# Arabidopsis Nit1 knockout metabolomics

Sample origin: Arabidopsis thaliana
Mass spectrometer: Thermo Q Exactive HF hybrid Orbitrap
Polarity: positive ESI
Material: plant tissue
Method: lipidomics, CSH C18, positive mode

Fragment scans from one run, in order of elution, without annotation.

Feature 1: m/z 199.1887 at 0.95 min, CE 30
74.0964 <2>, 83.0857 <1>, 84.9600 <1>, 199.1888 <100>

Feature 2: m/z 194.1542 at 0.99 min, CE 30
98.0600 <1>, 104.0708 <2>, 129.0730 <1>, 135.0442 <4>, 194.1541 <100>

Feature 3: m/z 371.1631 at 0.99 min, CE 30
129.0546 <1>, 219.2110 <1>, 371.1630 <100>

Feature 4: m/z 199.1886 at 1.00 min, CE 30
74.0965 <2>, 199.1889 <100>

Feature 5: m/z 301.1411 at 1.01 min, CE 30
100.0486 <1>, 219.2006 <1>, 219.2206 <1>, 301.1432 <100>

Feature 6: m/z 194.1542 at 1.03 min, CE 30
98.0601 <2>, 104.0708 <2>, 129.0730 <1>, 135.0441 <5>, 194.1541 <100>

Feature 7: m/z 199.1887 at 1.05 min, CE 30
74.0966 <2>, 84.9597 <1>, 100.0758 <1>, 199.1890 <100>

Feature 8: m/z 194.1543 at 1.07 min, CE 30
98.0602 <1>, 104.0707 <1>, 135.0442 <5>, 194.1542 <100>

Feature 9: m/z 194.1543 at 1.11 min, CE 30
98.0602 <1>, 104.0709 <2>, 135.0442 <5>, 194.1542 <100>

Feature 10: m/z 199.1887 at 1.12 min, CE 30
74.0966 <2>, 199.1889 <100>

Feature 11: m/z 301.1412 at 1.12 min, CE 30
71.0947 <1>, 94.0761 <1>, 106.0654 <1>, 164.9204 <1>, 219.1859 <2>, 283.1366 <1>, 301.1432 <100>

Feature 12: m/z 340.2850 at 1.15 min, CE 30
80.9480 <10>, 121.1012 <10>, 146.9540 <7>, 160.8191 <7>, 179.1429 <29>, 219.1806 <10>, 274.8059 <7>, 277.2158 <33>, 340.2818 <100>

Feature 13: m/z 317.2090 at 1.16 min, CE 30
215.9678 <3>, 317.2091 <100>

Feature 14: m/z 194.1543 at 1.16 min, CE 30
98.0601 <1>, 104.0707 <2>, 129.0736 <1>, 135.0443 <5>, 194.1542 <100>

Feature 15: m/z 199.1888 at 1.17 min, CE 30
74.0966 <2>, 199.1889 <100>

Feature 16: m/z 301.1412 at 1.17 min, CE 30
106.0654 <1>, 128.8358 <1>, 219.1816 <1>, 275.1403 <1>, 301.1432 <100>

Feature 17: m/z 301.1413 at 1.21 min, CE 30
195.2278 <1>, 301.1415 <100>

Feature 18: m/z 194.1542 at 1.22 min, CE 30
98.0600 <1>, 104.0706 <2>, 135.0443 <4>, 194.1541 <100>

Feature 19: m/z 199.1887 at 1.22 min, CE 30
74.0964 <1>, 199.1889 <100>

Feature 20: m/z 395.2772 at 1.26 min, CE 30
395.2772 <100>, 395.4002 <1>

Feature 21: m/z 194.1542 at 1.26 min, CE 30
98.0599 <1>, 104.0709 <2>, 135.0444 <5>, 194.1542 <100>

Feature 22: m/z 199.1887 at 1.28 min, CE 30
74.0965 <2>, 199.1890 <100>

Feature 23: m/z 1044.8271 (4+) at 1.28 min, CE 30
70.0653 <75>, 72.0809 <63>, 86.0966 <63>, 120.0810 <80>, 183.1494 <65>, 211.1443 <71>, 270.1815 <40>, 310.2126 <35>, 360.1234 <61>, 367.2348 <36>, 866.3728 <100>, 867.3747 <53>, 923.5452 <62>, 923.8748 <78>, 924.2046 <28>, 1022.0809 <26>, 1095.6244 <43>, 1096.1326 <25>, 1104.9714 <26>, 1145.1611 <32>, 1229.7155 <36>, 1230.2097 <73>, 1230.7048 <58>, 1231.2026 <28>, 1384.3401 <27>, 1384.7954 <54>, 1385.2949 <56>, 1385.7866 <26>

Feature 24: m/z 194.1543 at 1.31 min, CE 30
98.0604 <1>, 104.0708 <2>, 135.0443 <4>, 194.1542 <100>

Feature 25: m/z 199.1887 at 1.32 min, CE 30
74.0965 <2>, 199.1890 <100>

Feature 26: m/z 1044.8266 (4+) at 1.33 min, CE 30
70.0653 <50>, 72.0809 <48>, 86.0966 <54>, 120.0809 <68>, 183.1494 <45>, 211.1443 <53>, 270.1814 <25>, 310.2132 <27>, 360.1225 <44>, 367.2345 <27>, 507.1906 <22>, 866.3728 <100>, 867.3727 <38>, 923.2164 <38>, 923.5432 <73>, 923.8734 <53>, 924.2059 <22>, 1095.1218 <28>, 1095.6218 <35>, 1104.6359 <22>, 1144.6613 <23>, 1145.1562 <36>, 1229.7125 <41>, 1230.1951 <72>, 1230.6960 <43>, 1384.2971 <32>, 1384.7944 <56>, 1385.2950 <40>

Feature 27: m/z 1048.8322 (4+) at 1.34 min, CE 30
70.0653 <73>, 72.0810 <51>, 86.0967 <82>, 120.0810 <99>, 169.0978 <41>, 183.1498 <72>, 190.0536 <86>, 211.1443 <95>, 213.1352 <31>, 270.1814 <44>, 310.2125 <39>, 367.2341 <41>, 374.1388 <43>, 480.3185 <34>, 880.3870 <100>, 881.3852 <32>, 923.2128 <41>, 923.5443 <61>, 923.8787 <68>, 924.2047 <29>, 1095.6211 <53>, 1145.1600 <40>, 1229.7112 <58>, 1230.2108 <85>, 1230.7109 <49>, 1384.3097 <49>, 1384.8109 <68>, 1385.3041 <49>

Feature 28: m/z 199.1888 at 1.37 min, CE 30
74.0965 <1>, 199.1890 <100>

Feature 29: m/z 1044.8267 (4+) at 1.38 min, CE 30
70.0653 <67>, 72.0809 <46>, 86.0967 <50>, 120.0811 <80>, 183.1493 <47>, 211.1441 <57>, 270.1821 <30>, 310.2116 <28>, 342.1128 <22>, 360.1219 <46>, 367.2345 <27>, 480.3188 <24>, 866.3721 <100>, 867.3810 <34>, 923.2030 <23>, 923.5457 <57>, 923.8787 <38>, 1022.0912 <26>, 1095.6171 <26>, 1104.6442 <22>, 1105.3070 <23>, 1145.1499 <24>, 1229.7236 <35>, 1230.2158 <58>, 1230.7130 <48>, 1384.3142 <36>, 1384.8134 <43>, 1385.2983 <38>

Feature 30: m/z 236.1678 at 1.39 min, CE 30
104.0708 <100>, 133.1050 <14>, 135.0836 <5>, 141.0008 <8>, 171.1201 <21>, 219.0477 <41>, 236.1677 <47>
